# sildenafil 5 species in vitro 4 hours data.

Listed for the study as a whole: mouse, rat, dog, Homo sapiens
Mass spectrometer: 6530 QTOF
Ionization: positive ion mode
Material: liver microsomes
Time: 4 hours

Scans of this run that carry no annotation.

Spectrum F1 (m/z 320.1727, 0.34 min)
# m/z (Th)	I(rel)
216.840	100
180.972	92
124.071	71
203.069	48
218.956	47
204.882	47
152.949	33
151.081	28
100.044	26
178.953	24
156.115	18
170.867	17
134.892	16
205.181	13

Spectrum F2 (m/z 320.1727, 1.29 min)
# m/z (Th)	I(rel)
132.915	100
162.976	85
125.055	62
184.981	60
128.957	33
122.077	25
174.032	20
212.986	18
108.118	18
123.104	17
216.874	16
310.031	15
100.088	15
202.908	15

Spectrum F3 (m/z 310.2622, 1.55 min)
# m/z (Th)	I(rel)
112.075	100
152.107	66
112.106	44
188.924	38
148.075	36
123.066	36
139.084	32
115.974	29
122.064	23
202.906	23
148.908	21
118.917	20
112.914	17
141.065	10

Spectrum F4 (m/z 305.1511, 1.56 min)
# m/z (Th)	I(rel)
143.014	100
145.020	90
128.002	72
144.019	62
116.068	41
147.012	38
128.994	36
183.049	32
181.018	32
116.972	31
130.993	30
224.859	30
150.984	28
251.086	27

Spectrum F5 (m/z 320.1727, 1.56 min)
# m/z (Th)	I(rel)
162.833	100
216.838	29
100.933	24
100.044	21
118.087	19
157.896	14
187.909	13
180.971	11
181.043	10
139.101	9
130.916	9
114.880	8
130.886	7
183.872	7

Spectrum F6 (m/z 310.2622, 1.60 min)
# m/z (Th)	I(rel)
112.109	100
122.062	55
139.086	51
100.071	46
113.115	42
110.097	31
167.119	31
112.077	27
113.080	26
148.942	22
210.045	18
156.888	16
110.055	16
134.042	12

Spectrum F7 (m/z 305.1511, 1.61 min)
# m/z (Th)	I(rel)
130.992	100
133.007	95
145.026	83
128.990	75
116.978	58
159.024	55
103.980	45
113.978	45
143.012	45
100.967	42
183.048	40
157.019	39
180.091	34
114.947	32

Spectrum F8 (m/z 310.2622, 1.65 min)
# m/z (Th)	I(rel)
139.086	100
122.061	69
112.113	61
110.095	49
112.948	46
112.986	39
124.080	33
140.081	23
166.877	20
113.119	15
112.075	14
178.922	13
101.070	12
162.942	11

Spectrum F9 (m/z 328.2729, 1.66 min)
# m/z (Th)	I(rel)
240.805	100
228.863	62
168.881	49
112.984	47
112.105	41
110.067	40
153.059	40
125.983	39
183.040	33
172.859	24
139.086	23
150.982	22
250.879	20
127.128	20

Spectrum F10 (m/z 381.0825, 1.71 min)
# m/z (Th)	I(rel)
272.311	100
214.069	44
299.843	23
260.897	18
376.402	15
212.847	11
260.930	9
250.811	6
196.876	6
316.008	6
341.813	5
172.112	4
351.260	4
125.850	4

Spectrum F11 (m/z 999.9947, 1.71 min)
# m/z (Th)	I(rel)
332.777	100
212.846	77
254.806	57
796.961	55
368.725	53
214.861	48
620.624	46
414.015	42
662.009	41
292.848	39
581.856	39
122.926	37
363.047	37
738.935	36

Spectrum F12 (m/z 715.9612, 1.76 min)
# m/z (Th)	I(rel)
212.852	100
330.777	34
174.897	22
368.895	19
156.885	17
350.880	13
254.863	13
448.702	10
405.977	10
236.854	9
270.926	8
368.732	7
176.894	6
122.925	5
